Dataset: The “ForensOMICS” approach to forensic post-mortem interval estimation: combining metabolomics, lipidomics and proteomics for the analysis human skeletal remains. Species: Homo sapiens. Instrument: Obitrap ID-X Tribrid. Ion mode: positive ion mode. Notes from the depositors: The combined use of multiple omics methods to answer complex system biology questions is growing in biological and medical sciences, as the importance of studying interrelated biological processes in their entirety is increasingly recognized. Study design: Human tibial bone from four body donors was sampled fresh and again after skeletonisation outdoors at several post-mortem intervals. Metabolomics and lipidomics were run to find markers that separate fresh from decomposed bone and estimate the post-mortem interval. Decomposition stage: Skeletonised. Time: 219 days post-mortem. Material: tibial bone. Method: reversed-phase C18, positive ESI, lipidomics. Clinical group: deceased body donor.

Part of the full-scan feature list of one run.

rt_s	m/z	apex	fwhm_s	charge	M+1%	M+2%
575	841.7131	3.2e5	5	1	75	-
575	379.3361	2.1e5	4	-	-	-
575	906.7689	2.1e5	8	-	-	-
575	602.9434	1.8e5	18	-	-	-
575	729.6320	1.8e5	6	-	-	-
575	1038.7775	1.7e5	4	-	-	-
575	664.6231	4.3e5	5	1	47	-
575	840.6897	2.3e5	7	-	-	-
576	534.3872	3.0e5	3	-	-	-
576	779.0479	2.5e5	3	-	-	-
576	379.3614	2.5e5	19	-	-	-
576	487.3606	2.3e5	31	-	-	-
576	789.6127	2.2e5	24	-	-	-
576	572.9328	2.1e5	21	-	-	-
576	498.3999	1.8e5	7	-	-	-
576	786.6958	6.6e5	5	-	-	-
576	859.6911	4.1e5	5	-	-	-
576	657.5980	3.7e5	5	-	-	-
576	932.7885	3.2e5	9	-	-	-
576	666.4663	2.8e5	8	-	-	-
576	973.8681	2.2e5	5	-	-	-
576	912.7059	2.1e5	5	-	-	-
576	612.5920	2.0e5	5	-	-	-
576	642.1113	2.0e5	14	-	-	-
576	904.7561	1.9e5	5	-	-	-
576	968.1647	1.8e5	8	-	-	-
577	692.6155	6.5e5	5	1	54	-
577	638.6076	4.5e5	7	1	39	-
577	590.5865	4.2e5	4	-	-	-
577	749.6908	3.2e5	4	1	59	-
577	854.7050	2.7e5	4	-	-	-
577	812.6942	2.6e5	6	-	-	-
577	620.5757	2.5e5	8	-	-	-
577	763.6200	2.3e5	6	-	-	-
577	510.0328	2.1e5	6	-	-	-
577	620.5981	2.1e5	3	-	-	-
577	909.6204	2.1e5	8	-	-	-
577	660.6280	2.0e5	4	-	-	-
577	586.4497	1.9e5	7	-	-	-
577	931.6352	1.9e5	4	-	-	-
577	569.0684	1.9e5	11	-	-	-
577	542.4252	1.8e5	19	-	-	-
577	888.7400	1.7e5	3	-	-	-
577	748.5689	1.7e5	19	-	-	-
577	550.9206	1.7e5	6	-	-	-
577	757.6745	1.6e5	6	-	-	-
577	837.6801	4.3e5	4	1	43	-
577	549.0616	3.5e5	16	-	-	-
577	784.6646	3.1e5	4	1	59	-
577	630.5791	2.6e5	6	-	-	-
578	753.5805	3.1e5	3	-	-	-
578	547.5056	2.7e5	5	-	-	-
578	743.5627	2.3e5	5	-	-	-
578	764.6242	1.9e5	5	-	-	-
578	930.7733	1.9e5	11	1	75	-
578	936.8169	1.8e5	7	-	-	-
578	754.6127	1.7e5	4	-	-	-
579	830.6629	3.7e5	5	1	80	-
579	602.5864	2.6e5	5	-	-	-
580	810.6799	3.2e5	7	1	46	-
580	560.5182	1.6e5	8	-	-	-
581	596.5968	7.5e5	4	1	40	-
581	772.2725	4.1e5	4	1	75	50
581	850.6727	2.8e5	5	-	-	-
581	775.2706	2.3e5	2	-	-	-
581	801.0609	2.0e5	21	-	-	-
581	785.6068	1.9e5	4	-	-	-
582	864.6842	2.9e5	7	1	78	-
582	578.7464	1.6e5	7	-	-	-
583	892.7457	2.4e5	5	-	-	-
583	746.5981	2.3e5	6	-	-	-
583	891.7428	2.0e5	7	-	-	-
583	749.5413	1.8e5	7	-	-	-
583	758.6652	1.7e5	6	-	-	-
584	872.5749	5.6e5	6	-	-	-
584	492.4560	3.5e5	10	-	-	-
584	836.6537	3.1e5	6	1	62	-
584	936.8039	2.6e5	6	1	70	-
584	885.7065	2.4e5	8	-	-	-
584	765.6867	2.2e5	12	1	48	-
584	697.5960	1.7e5	5	-	-	-
585	871.5714	6.1e5	6	-	-	-
586	696.5920	3.1e5	5	-	-	-
586	531.3862	1.7e5	10	-	-	-
587	1080.7968	7.9e5	20	1	63	25
587	725.6263	7.5e5	6	-	-	-
587	510.4359	6.9e5	7	-	-	-
587	464.3732	6.8e5	31	-	-	-
587	902.1251	5.8e5	10	-	-	-
587	569.4348	5.5e5	5	-	-	-
587	589.6024	5.1e5	4	-	-	-
587	1008.7384	5.0e5	17	-	-	-
587	878.6390	4.9e5	28	-	-	-
587	791.5920	4.5e5	24	-	-	-
587	497.4241	4.5e5	6	-	-	-
587	820.5975	4.5e5	10	1	35	-
587	524.3744	4.3e5	13	-	-	-
587	509.6982	4.0e5	8	-	-	-
587	620.4364	3.7e5	20	-	-	-
587	945.6497	3.7e5	5	2	83	-
587	838.7108	3.5e5	6	1	61	-
587	612.4268	3.4e5	3	-	-	-
587	1053.7675	3.4e5	6	-	-	-
587	673.5282	3.4e5	2	-	-	-
587	690.9956	3.3e5	6	-	-	-
587	554.4619	3.3e5	7	1	35	-
587	804.6034	3.2e5	10	-	-	-
587	833.6371	3.2e5	7	-	-	-
587	632.6122	3.2e5	3	-	-	-
587	1185.8463	3.0e5	4	-	-	-
587	369.3519	2.7e5	11	-	-	-
587	613.0944	2.6e5	3	-	-	-
587	542.4249	2.4e5	8	-	-	-
587	968.1649	2.3e5	10	-	-	-
587	467.4137	2.2e5	16	-	-	-
587	536.4034	2.1e5	13	-	-	-
587	990.1779	2.0e5	11	-	-	-
587	576.5341	1.9e5	17	-	-	-
587	805.5706	1.9e5	11	-	-	-
587	598.4882	1.9e5	12	-	-	-
587	568.4408	1.8e5	9	-	-	-
587	441.2975	1.8e5	4	-	-	-
587	642.1109	1.7e5	9	-	-	-
587	586.4506	1.7e5	12	-	-	-
587	762.6592	1.7e5	4	-	-	-
587	640.5867	1.6e5	5	-	-	-
587	828.7573	4.0e5	9	1	59	-
587	702.4992	3.5e5	12	-	-	-
587	621.6071	2.0e5	8	-	-	-
587	656.7869	1.9e5	12	-	-	-
589	695.4811	1.7e5	6	-	-	-
589	725.5508	3.4e5	7	1	73	-
589	703.5644	3.3e5	4	1	48	-
589	506.3924	1.9e5	25	-	-	-
589	686.5040	1.9e5	35	-	-	-
589	822.7153	1.9e5	7	-	-	-
589	755.6625	1.7e5	7	-	-	-
589	734.5522	1.7e5	9	-	-	-
590	834.6785	2.7e5	6	-	-	-
590	763.6204	2.0e5	7	-	-	-
590	795.6907	1.7e5	6	-	-	-
590	749.5458	7.8e5	4	1	62	21
591	698.6075	7.7e5	5	1	44	16
591	817.7143	6.5e5	6	1	43	-
591	654.6385	7.6e5	5	-	-	-
591	786.6957	7.3e5	9	1	62	22
591	742.6411	4.3e5	6	-	-	-
591	578.5289	3.5e5	8	1	49	-
591	835.6187	3.1e5	27	-	-	-
591	692.6618	3.0e5	8	-	-	-
591	932.1357	2.3e5	6	-	-	-
591	927.7875	2.3e5	3	-	-	-
591	610.6130	2.2e5	4	-	-	-
591	674.5005	1.6e5	9	-	-	-
593	507.5609	7.9e5	5	1	34	-
593	519.7111	2.5e5	15	-	-	-
593	469.8623	2.5e5	9	-	-	-
593	908.6509	1.6e5	2	-	-	-
593	655.6418	3.3e5	5	-	-	-
593	749.6040	2.5e5	5	-	-	-
593	627.4357	2.0e5	16	-	-	-
594	769.5795	6.5e5	7	1	54	-
594	640.5347	3.7e5	25	-	-	-
594	595.4709	3.5e5	5	-	-	-
594	695.6941	2.1e5	5	-	-	-
594	565.2449	2.0e5	3	-	-	-
594	498.3997	2.0e5	4	-	-	-
594	651.7895	1.9e5	7	-	-	-
594	967.6621	1.7e5	6	-	-	-
595	709.6119	7.6e5	6	1	54	-
595	583.4094	3.0e5	15	-	-	-
595	1168.8471	6.7e5	25	-	-	-
595	949.7207	5.6e5	4	-	-	-
595	696.6494	4.8e5	5	-	-	-
595	744.5633	4.2e5	3	-	-	-
595	1184.8422	4.0e5	17	-	-	-
595	822.5718	3.8e5	29	-	-	-
595	443.3353	2.9e5	20	-	-	-
595	859.1023	2.4e5	10	-	-	-
595	924.6388	2.4e5	14	-	-	-
595	664.6229	2.3e5	7	-	-	-
596	829.7154	7.5e5	6	1	70	-
596	653.6260	2.7e5	3	-	-	-
596	635.6151	1.9e5	3	-	-	-
596	653.1369	4.6e5	5	-	-	-
596	674.6432	3.6e5	5	-	-	-
596	815.0764	3.4e5	9	-	-	-
597	592.4186	7.2e5	16	-	-	-
597	842.7044	6.8e5	5	1	63	-
597	682.9979	6.4e5	14	-	-	-
597	621.7694	6.3e5	4	-	-	-
597	1052.7647	5.9e5	15	-	-	-
597	800.5585	5.7e5	7	-	-	-
597	727.0245	5.3e5	7	-	-	-
597	1140.8176	5.1e5	8	1	44	-
597	1037.7729	4.8e5	26	-	-	-
597	828.7206	3.8e5	2	-	-	-
597	708.6358	3.8e5	4	-	-	-
597	572.4622	3.6e5	10	-	-	-
597	585.4399	3.4e5	11	-	-	-
